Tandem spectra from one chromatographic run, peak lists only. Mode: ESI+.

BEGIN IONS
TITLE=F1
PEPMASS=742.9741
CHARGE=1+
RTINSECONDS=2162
184.0820 100
411.7020 17
468.8300 10
469.4211 10
510.7161 24
511.0170 17
524.8990 18
537.9570 62
577.9960 10
619.9070 56
END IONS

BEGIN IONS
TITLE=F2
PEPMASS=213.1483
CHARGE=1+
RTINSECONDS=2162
54.9880 66
56.9361 92
69.0020 100
80.9701 41
83.1000 35
95.1161 38
97.0340 40
111.0780 42
141.0670 41
156.9821 35
END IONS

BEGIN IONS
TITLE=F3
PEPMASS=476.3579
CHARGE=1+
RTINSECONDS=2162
149.0670 38
166.9971 46
221.0390 66
225.0720 83
239.0520 100
295.0630 73
299.0941 80
313.0721 13
369.1000 67
381.3550 25
END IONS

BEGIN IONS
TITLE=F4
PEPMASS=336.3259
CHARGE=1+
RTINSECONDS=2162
56.9120 58
68.9920 52
81.0351 64
84.9981 52
88.9400 64
95.0470 100
106.9730 53
123.1610 100
149.0510 61
319.3400 69
END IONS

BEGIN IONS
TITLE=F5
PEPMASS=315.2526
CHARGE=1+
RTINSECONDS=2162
54.9870 51
56.9780 91
71.0181 44
102.0720 52
121.0311 47
139.1360 61
140.1030 58
203.1310 45
204.1230 100
216.1070 89
END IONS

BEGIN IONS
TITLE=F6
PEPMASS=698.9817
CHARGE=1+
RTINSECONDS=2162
149.1681 33
221.1170 62
222.1010 35
225.0491 100
239.0150 96
240.1201 39
294.9710 53
296.0100 43
298.9701 49
370.1360 56
END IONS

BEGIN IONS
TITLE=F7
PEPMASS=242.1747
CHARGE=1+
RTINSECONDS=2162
56.9990 100
81.0951 29
114.1481 26
158.1071 42
169.0060 34
182.0341 27
186.1870 38
199.8130 25
200.2481 32
224.1560 33
END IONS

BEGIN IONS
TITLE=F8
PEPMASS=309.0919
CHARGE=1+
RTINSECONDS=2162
56.9640 22
58.9590 100
85.0660 5
95.0520 5
109.1180 6
117.1341 5
122.9940 44
137.0960 5
213.0911 7
291.1131 6
END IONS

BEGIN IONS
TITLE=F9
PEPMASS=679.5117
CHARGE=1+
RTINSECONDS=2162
100.0930 20
184.1240 26
310.1760 19
435.4730 24
511.2010 48
513.9400 18
555.9100 15
643.5131 15
661.3980 74
661.7670 100
END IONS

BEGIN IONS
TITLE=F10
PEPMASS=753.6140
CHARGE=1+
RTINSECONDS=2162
125.0041 2
183.8241 6
184.1640 100
185.0341 31
186.0341 10
570.4841 7
END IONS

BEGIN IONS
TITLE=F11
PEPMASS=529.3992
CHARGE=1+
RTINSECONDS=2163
86.0601 4
102.1140 13
104.1031 66
184.0650 100
346.2491 3
511.4650 22
529.3981 69
END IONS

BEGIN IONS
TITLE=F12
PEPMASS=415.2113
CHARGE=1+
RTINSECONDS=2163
73.0580 5
74.0170 6
90.9960 6
92.0931 4
110.9820 6
119.0380 100
120.1070 69
202.0700 5
216.1420 5
345.9040 6
END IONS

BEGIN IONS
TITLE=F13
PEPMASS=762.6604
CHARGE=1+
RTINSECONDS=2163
86.0900 4
184.1001 100
184.9890 24
186.0580 10
575.4960 3
END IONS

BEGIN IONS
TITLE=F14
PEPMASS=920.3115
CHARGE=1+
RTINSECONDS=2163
148.9521 53
221.1351 63
225.0791 91
225.9990 54
226.9630 48
238.9460 100
240.0930 62
240.8991 43
298.9160 53
369.2110 49
END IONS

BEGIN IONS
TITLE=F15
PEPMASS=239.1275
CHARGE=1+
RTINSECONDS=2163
44.9141 54
57.0650 51
72.9960 41
85.0701 21
89.0220 36
91.0940 74
95.0460 26
104.9990 41
123.0871 24
221.0831 100
END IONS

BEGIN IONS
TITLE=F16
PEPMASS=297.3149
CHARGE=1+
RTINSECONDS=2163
54.9071 31
57.0060 39
68.9950 22
73.0180 20
81.0771 24
90.9650 20
97.0830 19
225.0360 28
227.0300 100
282.9091 20
END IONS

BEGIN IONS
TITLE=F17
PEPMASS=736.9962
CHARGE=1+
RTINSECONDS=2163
228.9201 28
426.7170 40
437.3630 36
463.2640 39
468.7991 41
511.0880 29
552.8340 34
577.6140 100
619.9001 26
658.9681 72
END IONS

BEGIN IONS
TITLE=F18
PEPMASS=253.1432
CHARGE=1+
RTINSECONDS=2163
56.9991 75
68.9920 33
81.0300 48
83.1000 36
95.0250 44
97.0540 39
98.9330 96
141.0011 61
197.1631 100
225.1090 30
END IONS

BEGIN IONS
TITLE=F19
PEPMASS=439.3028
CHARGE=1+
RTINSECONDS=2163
56.9120 10
71.0710 4
80.9930 3
85.1070 3
102.1410 10
327.1290 96
379.0290 9
379.3530 5
383.1820 100
421.2470 5
END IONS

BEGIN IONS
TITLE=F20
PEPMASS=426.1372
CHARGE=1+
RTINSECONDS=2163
184.1140 10
203.0450 7
229.0110 66
270.9781 42
349.1050 15
355.6840 100
383.6910 21
384.1490 12
408.2431 6
409.3640 6
END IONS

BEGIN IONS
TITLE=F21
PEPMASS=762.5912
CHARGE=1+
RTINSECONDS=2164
86.0950 4
183.9821 100
185.0170 24
186.1700 9
489.4650 2
575.5651 3
END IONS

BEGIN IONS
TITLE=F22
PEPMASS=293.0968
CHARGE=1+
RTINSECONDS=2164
57.0590 11
58.9361 12
81.0201 8
83.0900 7
95.1130 8
100.9781 84
123.0151 100
148.9501 24
197.1110 15
237.2411 7
END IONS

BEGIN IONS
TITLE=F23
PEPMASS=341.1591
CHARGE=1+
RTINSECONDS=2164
54.9341 17
56.9920 17
71.0880 11
73.0321 87
81.0281 5
91.0220 83
94.9970 8
99.0250 100
225.0420 7
325.0130 32
END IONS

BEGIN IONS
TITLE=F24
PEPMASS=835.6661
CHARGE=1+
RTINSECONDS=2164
86.0970 10
146.9430 9
184.0981 100
185.1040 14
612.7131 2
630.4380 3
651.6270 2
652.6331 80
653.1420 2
776.6100 46
END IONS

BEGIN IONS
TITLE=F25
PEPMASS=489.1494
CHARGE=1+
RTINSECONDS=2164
104.9790 100
119.0940 21
123.0851 53
148.9920 13
167.1531 14
400.9720 16
411.0760 73
418.8410 34
419.2500 30
471.2150 19
END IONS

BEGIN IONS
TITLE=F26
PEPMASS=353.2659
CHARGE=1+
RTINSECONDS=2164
56.9640 84
71.0860 48
83.0821 74
95.0580 71
98.9980 100
100.0531 36
109.0560 41
111.0720 39
283.3010 34
335.1221 59
END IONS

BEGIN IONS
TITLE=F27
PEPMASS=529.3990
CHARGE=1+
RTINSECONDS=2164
102.1390 21
103.9861 61
105.1021 12
184.0381 100
185.0730 25
285.1111 8
369.2071 43
512.0090 8
512.4780 28
513.3430 11
END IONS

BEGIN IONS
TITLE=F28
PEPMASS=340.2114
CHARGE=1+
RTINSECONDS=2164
57.0101 100
69.0550 33
100.0580 70
111.1041 38
121.1011 35
164.9640 35
209.2040 36
210.2470 70
213.1710 33
249.1180 55
END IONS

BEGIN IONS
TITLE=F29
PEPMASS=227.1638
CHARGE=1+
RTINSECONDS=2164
54.9950 100
56.9580 4
68.9581 3
72.9690 17
83.1171 45
95.0450 2
100.0790 5
106.9770 2
121.1060 4
208.9960 5
END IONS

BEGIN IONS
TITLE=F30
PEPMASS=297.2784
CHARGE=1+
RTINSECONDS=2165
56.9921 26
69.0300 15
73.0711 24
81.0361 22
91.0321 21
97.0600 17
111.1330 16
225.0201 35
226.9680 100
282.9620 19
END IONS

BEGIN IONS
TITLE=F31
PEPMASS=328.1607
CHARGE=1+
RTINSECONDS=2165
56.9921 12
73.0320 8
91.0680 7
221.1410 69
225.0390 34
226.9520 3
234.0100 6
239.0570 100
267.9951 5
310.1640 3
END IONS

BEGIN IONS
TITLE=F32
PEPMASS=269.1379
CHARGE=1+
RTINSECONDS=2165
54.9540 30
57.0070 59
81.0510 17
88.0800 14
98.9980 100
100.0031 39
158.1201 33
167.8980 13
227.9500 14
252.1390 16
END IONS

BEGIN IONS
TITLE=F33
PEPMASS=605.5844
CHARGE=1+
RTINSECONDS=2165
68.9620 7
81.0721 12
83.1130 11
109.1340 9
123.0281 7
225.1720 7
265.2401 17
299.2680 93
346.3670 100
570.6691 94
END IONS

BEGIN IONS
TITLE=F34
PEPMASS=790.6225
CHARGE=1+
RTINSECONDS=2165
86.0710 5
184.0930 100
185.1360 23
186.1020 11
607.4880 3
731.5750 6
END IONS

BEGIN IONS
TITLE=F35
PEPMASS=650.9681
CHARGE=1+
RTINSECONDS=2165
264.2771 36
265.2730 39
381.8360 20
423.6571 26
438.7831 17
465.7991 33
507.8781 34
522.9530 20
549.9141 100
631.7080 20
END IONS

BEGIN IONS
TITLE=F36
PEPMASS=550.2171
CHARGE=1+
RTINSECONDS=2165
220.9990 9
239.1700 10
240.1180 8
356.7071 27
383.8920 6
384.7870 100
426.8630 53
468.8520 42
497.3190 6
510.8900 14
END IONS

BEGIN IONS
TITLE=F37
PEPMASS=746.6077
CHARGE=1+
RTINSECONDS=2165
82.9690 2
124.9171 4
146.8621 4
184.1021 100
185.0410 23
286.3040 7
601.4321 2
601.8500 2
623.6041 11
END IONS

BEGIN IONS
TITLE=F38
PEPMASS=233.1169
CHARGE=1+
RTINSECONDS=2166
57.0120 100
68.9411 46
94.9520 33
104.9720 32
121.0520 50
135.0610 33
149.0331 47
163.1731 31
177.0330 62
215.1180 42
END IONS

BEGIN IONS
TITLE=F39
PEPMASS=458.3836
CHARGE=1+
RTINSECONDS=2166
74.0570 9
88.0780 8
109.1190 17
127.1510 100
153.0150 7
181.1350 24
185.0140 17
199.1590 15
203.1840 52
440.0860 8
END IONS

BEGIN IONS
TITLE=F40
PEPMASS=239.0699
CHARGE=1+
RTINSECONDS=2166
56.9680 42
73.0660 31
81.1040 16
89.0640 36
91.0611 53
95.0280 25
105.0711 42
123.0760 25
133.0960 19
221.1510 100
END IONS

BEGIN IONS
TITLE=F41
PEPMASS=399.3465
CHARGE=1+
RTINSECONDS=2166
56.9761 55
71.0410 32
101.0930 36
111.0200 39
249.2990 62
267.1681 100
277.1520 55
295.1430 35
358.6550 40
372.7790 53
END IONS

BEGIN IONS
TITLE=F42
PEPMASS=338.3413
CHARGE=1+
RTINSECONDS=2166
56.9841 100
97.0980 27
100.0471 48
102.1340 33
165.1200 38
182.0780 36
193.0031 32
210.1020 64
213.1301 36
249.1000 73
END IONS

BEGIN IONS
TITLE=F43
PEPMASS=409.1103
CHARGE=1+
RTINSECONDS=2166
57.0181 10
71.0160 8
84.9260 9
123.0740 8
228.9300 100
271.0340 83
349.0090 9
352.6960 15
354.6711 9
356.6520 13
END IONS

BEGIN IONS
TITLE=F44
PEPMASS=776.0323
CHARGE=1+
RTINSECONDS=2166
384.7860 53
426.7451 64
468.9001 57
483.7950 40
510.9590 100
514.8550 42
542.8410 57
578.9531 48
606.0040 51
716.0180 55
END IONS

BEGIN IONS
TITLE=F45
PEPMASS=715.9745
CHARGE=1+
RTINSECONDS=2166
356.7180 49
384.8021 100
426.8700 86
468.8710 77
483.8730 42
510.9060 99
514.7490 40
542.9190 42
579.0131 80
606.0621 54
END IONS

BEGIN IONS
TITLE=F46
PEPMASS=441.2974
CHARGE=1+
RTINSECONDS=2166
69.0350 3
81.0801 4
99.0380 100
111.1350 3
153.0910 3
158.9490 5
265.2270 5
315.0140 3
352.0660 41
381.3091 9
END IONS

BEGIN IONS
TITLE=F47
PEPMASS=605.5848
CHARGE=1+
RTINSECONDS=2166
95.1311 9
121.1480 8
266.2691 9
283.9790 8
299.2290 41
300.3090 56
346.3141 39
347.3321 71
571.5370 100
588.9620 9
END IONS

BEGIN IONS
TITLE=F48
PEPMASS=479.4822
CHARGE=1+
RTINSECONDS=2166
56.9480 14
68.9220 14
84.9820 11
87.9940 12
97.0860 17
141.9980 100
167.0190 17
219.1990 14
367.7001 11
372.2951 14
END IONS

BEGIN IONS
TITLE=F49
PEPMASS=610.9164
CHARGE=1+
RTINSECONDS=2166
149.0181 8
221.1420 10
239.1021 13
284.9700 13
286.0781 11
299.0910 15
355.0200 63
356.0341 100
510.8340 9
514.7961 11
END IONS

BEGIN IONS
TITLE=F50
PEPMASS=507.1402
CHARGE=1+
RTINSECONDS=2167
104.0790 18
123.0550 100
124.0120 39
353.8701 26
381.4270 15
381.9290 74
411.9220 10
423.7520 21
424.1680 19
454.2531 11
END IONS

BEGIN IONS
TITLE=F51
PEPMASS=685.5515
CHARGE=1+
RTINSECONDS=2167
72.9630 7
355.2610 8
356.2720 7
359.0990 11
360.1130 11
411.3460 8
429.0450 8
429.9820 13
468.3930 8
570.6560 100
END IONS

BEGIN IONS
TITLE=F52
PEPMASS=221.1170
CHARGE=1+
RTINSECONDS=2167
72.9771 88
73.9980 65
87.0000 8
88.0290 8
91.0311 100
92.0250 56
138.0770 6
166.0490 11
180.1660 9
204.1780 10
END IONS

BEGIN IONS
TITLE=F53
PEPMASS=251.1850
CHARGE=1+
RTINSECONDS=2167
57.0551 37
58.9770 100
60.0250 28
100.9901 28
148.9961 28
153.9510 15
196.0661 57
224.1880 35
234.0580 45
235.0940 74
END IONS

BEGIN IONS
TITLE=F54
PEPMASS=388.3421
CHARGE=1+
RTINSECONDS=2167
57.0071 16
71.0730 18
72.9780 7
101.0320 17
111.0701 56
129.0871 100
147.0381 57
227.0310 11
241.8421 7
355.0250 12
END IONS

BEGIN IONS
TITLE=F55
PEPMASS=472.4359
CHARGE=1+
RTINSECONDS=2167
73.9450 20
82.9630 25
88.1101 38
96.9830 28
213.1110 38
231.1790 100
284.9520 29
384.9240 24
412.2020 29
455.4420 21
END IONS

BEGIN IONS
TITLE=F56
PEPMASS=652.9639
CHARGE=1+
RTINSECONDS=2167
426.7601 23
428.9100 20
471.7591 23
504.6840 20
504.9910 28
514.0000 22
529.0510 33
531.9050 30
555.9631 100
587.9811 26
END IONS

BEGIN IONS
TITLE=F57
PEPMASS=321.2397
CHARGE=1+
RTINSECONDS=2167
56.9660 39
69.0140 47
80.9390 44
83.1100 46
98.9230 100
109.0220 34
120.9820 24
135.0920 32
148.9970 39
303.1861 43
END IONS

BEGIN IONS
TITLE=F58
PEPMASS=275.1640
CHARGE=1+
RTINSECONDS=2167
56.9850 11
71.0001 10
95.0280 13
105.0780 100
109.0510 16
123.0291 19
149.0561 19
173.1201 9
197.0690 39
257.2170 28
END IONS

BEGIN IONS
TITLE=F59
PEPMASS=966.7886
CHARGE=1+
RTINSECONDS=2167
86.0270 9
184.0620 15
282.2591 100
310.2461 40
353.0490 9
415.0861 12
437.9670 10
587.5770 9
599.7271 15
721.5080 11
END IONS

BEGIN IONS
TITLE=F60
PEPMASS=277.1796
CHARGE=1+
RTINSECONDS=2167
56.9770 67
57.9450 20
59.9020 27
101.0520 20
158.0530 24
171.0260 21
220.9971 22
236.1720 100
257.8741 22
260.1111 29
END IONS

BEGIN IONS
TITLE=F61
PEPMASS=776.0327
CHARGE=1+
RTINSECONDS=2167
386.8050 43
428.8831 62
470.9410 51
512.9330 100
516.8400 61
544.9150 71
580.9240 65
594.1880 33
608.0460 56
718.0370 47
END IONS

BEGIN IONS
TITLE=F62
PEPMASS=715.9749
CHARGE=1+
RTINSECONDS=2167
399.7450 33
400.8550 37
427.7701 81
470.0180 45
511.9011 100
515.7980 40
543.9020 35
579.9440 65
592.9440 32
607.0040 53
END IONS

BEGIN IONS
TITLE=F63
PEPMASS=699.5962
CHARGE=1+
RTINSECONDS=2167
71.0501 38
104.9290 78
149.1980 27
167.0560 47
221.1410 52
225.0260 52
239.1230 100
295.0750 45
298.9831 43
299.3100 32
END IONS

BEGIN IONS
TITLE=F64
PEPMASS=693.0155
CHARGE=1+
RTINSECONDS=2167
354.7771 25
381.9020 27
423.7470 34
465.9980 43
480.7120 28
507.8361 34
522.9301 46
550.0181 100
582.0151 37
631.8480 25
END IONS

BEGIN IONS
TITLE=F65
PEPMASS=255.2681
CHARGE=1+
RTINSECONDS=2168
54.9150 54
57.0251 100
69.0520 87
71.0270 49
83.0540 37
95.0430 51
96.9980 46
99.0291 33
195.1770 43
199.1480 60
END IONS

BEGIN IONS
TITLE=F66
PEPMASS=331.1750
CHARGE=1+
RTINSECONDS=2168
54.9781 8
57.0020 13
71.0340 8
90.9611 9
95.1240 8
99.0421 100
108.0800 10
229.0320 26
271.0700 23
313.2360 9
END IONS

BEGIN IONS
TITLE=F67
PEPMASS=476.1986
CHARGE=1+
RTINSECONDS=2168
87.9700 18
141.9731 100
166.8530 16
223.0590 24
240.0240 17
241.1350 23
296.0140 15
300.0780 19
300.9980 15
302.0200 24
END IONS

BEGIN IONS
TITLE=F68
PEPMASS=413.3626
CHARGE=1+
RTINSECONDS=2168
56.9820 41
71.0960 82
85.0610 59
97.0321 27
111.0480 45
128.9620 41
313.2630 54
354.7160 37
357.7931 100
377.3051 28
END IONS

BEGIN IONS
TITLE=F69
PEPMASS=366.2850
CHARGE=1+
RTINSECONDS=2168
54.9480 23
56.9160 100
58.8941 65
81.0940 34
85.0700 20
101.0750 40
110.9950 21
156.9570 53
198.1550 23
284.3490 23
END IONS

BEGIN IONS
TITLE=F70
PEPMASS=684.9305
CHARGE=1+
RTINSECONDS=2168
225.0550 33
226.0151 36
354.9921 45
356.0190 43
358.9700 67
359.3890 30
360.0410 100
411.4070 43
429.9581 100
621.0060 30
END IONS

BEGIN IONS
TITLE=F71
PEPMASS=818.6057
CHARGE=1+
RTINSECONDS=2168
85.9890 9
147.0820 6
184.0470 100
184.9240 6
186.1090 6
327.2701 4
384.8930 4
580.4200 2
635.5281 14
759.5521 16
END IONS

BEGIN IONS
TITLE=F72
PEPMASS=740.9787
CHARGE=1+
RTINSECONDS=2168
184.0500 100
185.0511 17
396.7430 8
451.8091 11
467.2041 8
493.7340 27
508.8720 33
522.8320 15
535.9330 24
617.9250 37
END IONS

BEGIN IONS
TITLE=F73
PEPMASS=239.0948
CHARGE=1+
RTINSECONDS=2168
55.0231 55
56.9181 100
68.9400 72
70.9410 45
83.0330 59
97.0041 41
104.9520 54
109.0841 51
157.0150 48
223.1660 59
END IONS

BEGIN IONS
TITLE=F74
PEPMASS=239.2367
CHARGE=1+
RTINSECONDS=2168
54.9450 18
57.0210 53
71.0750 18
73.0271 45
89.1210 35
91.0360 72
95.0520 29
104.9761 36
123.0080 25
221.0871 100
END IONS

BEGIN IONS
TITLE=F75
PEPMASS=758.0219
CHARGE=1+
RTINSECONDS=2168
148.9710 6
184.0690 100
224.9400 4
281.0580 4
299.0300 26
355.1631 8
358.9880 14
415.0521 7
429.0670 7
503.2560 6
END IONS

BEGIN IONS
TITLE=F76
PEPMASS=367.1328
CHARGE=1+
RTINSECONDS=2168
57.0381 10
58.9740 16
87.0320 11
101.1140 100
143.0580 7
197.0820 43
198.0291 49
306.2140 6
349.9570 6
353.6940 21
END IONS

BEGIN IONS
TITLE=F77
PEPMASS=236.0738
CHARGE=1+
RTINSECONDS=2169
55.9000 17
56.9440 43
76.9540 13
95.0831 45
104.0861 21
104.9830 11
140.9901 63
179.1121 14
180.1260 34
219.0551 100
END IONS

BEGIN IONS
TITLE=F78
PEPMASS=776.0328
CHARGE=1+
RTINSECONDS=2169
430.0001 41
471.9070 34
486.8090 25
513.9000 100
517.5450 22
518.3511 23
544.8181 21
581.8781 38
594.8500 32
718.9921 72
END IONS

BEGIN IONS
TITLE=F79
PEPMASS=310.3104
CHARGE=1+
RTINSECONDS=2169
57.0080 41
58.9561 61
81.0850 18
82.9910 19
95.1121 15
97.0270 27
101.1220 100
135.0550 14
149.1830 14
265.2670 17
END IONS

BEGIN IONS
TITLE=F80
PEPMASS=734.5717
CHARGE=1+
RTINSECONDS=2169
184.0670 100
185.0341 20
186.0631 2
END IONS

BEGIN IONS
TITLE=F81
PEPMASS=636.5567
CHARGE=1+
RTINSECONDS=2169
264.2220 52
282.2990 100
300.3481 20
337.1391 52
339.3590 68
470.8841 32
513.0080 20
601.4700 47
618.7430 50
636.5610 72
END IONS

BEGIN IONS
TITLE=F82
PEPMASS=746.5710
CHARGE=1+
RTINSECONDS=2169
184.0051 100
185.1901 3
286.2161 27
END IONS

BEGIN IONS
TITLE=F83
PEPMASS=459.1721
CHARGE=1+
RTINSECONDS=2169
148.9030 49
158.9431 100
166.9700 58
221.0191 29
222.1490 44
225.0051 58
225.9790 71
239.0800 40
300.0210 56
383.4020 97
END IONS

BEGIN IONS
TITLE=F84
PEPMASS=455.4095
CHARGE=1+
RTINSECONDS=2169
56.9240 16
69.0541 13
123.1231 28
143.1051 14
167.1081 28
202.1550 27
231.0610 100
357.9950 14
385.9011 17
437.3800 27
END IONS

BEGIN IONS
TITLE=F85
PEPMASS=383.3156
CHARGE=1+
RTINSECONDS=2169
56.9831 20
71.0500 11
81.0960 14
85.0451 15
95.1341 12
109.1300 14
196.9020 22
213.0941 20
327.0880 100
355.7630 17
END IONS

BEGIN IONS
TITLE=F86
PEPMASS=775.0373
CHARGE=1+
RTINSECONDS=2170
314.3070 63
315.2840 100
383.8320 12
425.7630 13
467.7670 12
509.8890 24
513.8390 11
541.9091 15
578.0080 12
715.0380 16
END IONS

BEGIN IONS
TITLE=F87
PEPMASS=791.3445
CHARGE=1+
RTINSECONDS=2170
86.0870 6
104.0600 3
183.9711 100
314.1720 9
315.3701 58
315.9850 3
609.5311 4
651.4960 5
733.6440 4
775.2850 11
END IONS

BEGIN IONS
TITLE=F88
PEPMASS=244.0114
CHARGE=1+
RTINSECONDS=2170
54.9691 85
56.9530 6
72.9510 28
83.1070 100
141.1260 6
142.0130 7
159.9671 16
188.0070 11
215.9960 15
226.1640 11
END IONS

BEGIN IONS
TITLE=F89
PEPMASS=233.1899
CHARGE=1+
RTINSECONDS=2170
56.8930 100
104.9541 33
120.9910 41
135.1270 33
159.0110 35
163.0750 26
176.9070 38
187.1300 31
205.1331 29
214.9920 37
END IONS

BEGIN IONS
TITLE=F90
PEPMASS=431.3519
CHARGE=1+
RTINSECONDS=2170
91.1090 31
123.0791 18
165.0180 31
166.1390 21
166.9940 93
207.0040 17
344.9500 20
358.9010 17
360.0490 17
361.0060 100
END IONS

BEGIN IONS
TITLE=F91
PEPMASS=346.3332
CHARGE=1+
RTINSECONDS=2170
56.9521 97
69.0190 90
81.0670 100
83.1190 89
99.0840 95
109.1251 73
111.1220 93
120.9771 86
135.1070 72
290.2070 60
END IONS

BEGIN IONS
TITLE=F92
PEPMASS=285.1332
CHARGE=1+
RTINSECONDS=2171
54.9251 41
56.9680 69
71.0470 53
95.0630 41
99.0510 61
109.1150 36
142.0600 49
143.1390 35
144.0230 39
268.9110 100
END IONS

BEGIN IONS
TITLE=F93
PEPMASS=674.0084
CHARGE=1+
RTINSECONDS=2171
381.6550 30
382.0050 30
423.7510 69
465.7001 51
466.0480 42
480.6590 39
481.0700 31
507.9290 100
523.1020 32
549.9230 98
END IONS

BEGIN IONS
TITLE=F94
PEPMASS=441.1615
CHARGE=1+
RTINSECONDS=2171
94.9051 5
99.0461 100
159.0971 16
181.0011 6
265.1720 8
315.2840 6
352.1610 36
356.7010 20
370.9601 6
381.4180 7
END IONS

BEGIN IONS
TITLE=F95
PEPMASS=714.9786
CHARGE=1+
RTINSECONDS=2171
383.6520 85
425.8321 82
467.7730 69
509.9231 96
513.8970 45
541.8450 42
563.9780 35
577.9810 100
591.0230 31
604.9970 62
END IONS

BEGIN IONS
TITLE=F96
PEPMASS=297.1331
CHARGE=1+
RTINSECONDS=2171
54.9250 20
56.9790 24
73.0221 22
81.0891 19
91.0180 25
97.0690 16
225.0231 35
227.1091 100
229.0490 14
283.1390 18
END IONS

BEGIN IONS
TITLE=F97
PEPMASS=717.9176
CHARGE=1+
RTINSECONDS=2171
184.0320 93
386.9340 35
401.7830 34
428.8621 59
470.8970 72
485.7310 42
512.8840 100
516.8300 45
544.8851 32
580.9650 65
END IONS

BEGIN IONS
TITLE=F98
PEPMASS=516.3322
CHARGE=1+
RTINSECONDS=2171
74.0070 17
85.0890 37
90.0580 17
119.0380 86
127.1310 25
135.0651 39
327.2580 49
355.2600 100
415.2461 23
499.3401 16
END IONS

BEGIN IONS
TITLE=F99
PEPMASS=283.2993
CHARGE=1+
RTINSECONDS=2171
54.9081 12
56.9680 6
68.9800 4
70.9950 3
88.0831 41
97.0710 3
142.1021 100
END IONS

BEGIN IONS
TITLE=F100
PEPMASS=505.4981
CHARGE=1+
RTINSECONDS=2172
68.9330 90
80.9830 100
83.0080 77
84.9760 70
128.9480 53
209.0490 50
219.1380 50
227.0741 50
335.3170 53
405.9661 55
END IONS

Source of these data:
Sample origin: Homo sapiens
Acquired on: Orbitrap Eclipse
Method: MS/MS in quadrupole linear ion trap
Material: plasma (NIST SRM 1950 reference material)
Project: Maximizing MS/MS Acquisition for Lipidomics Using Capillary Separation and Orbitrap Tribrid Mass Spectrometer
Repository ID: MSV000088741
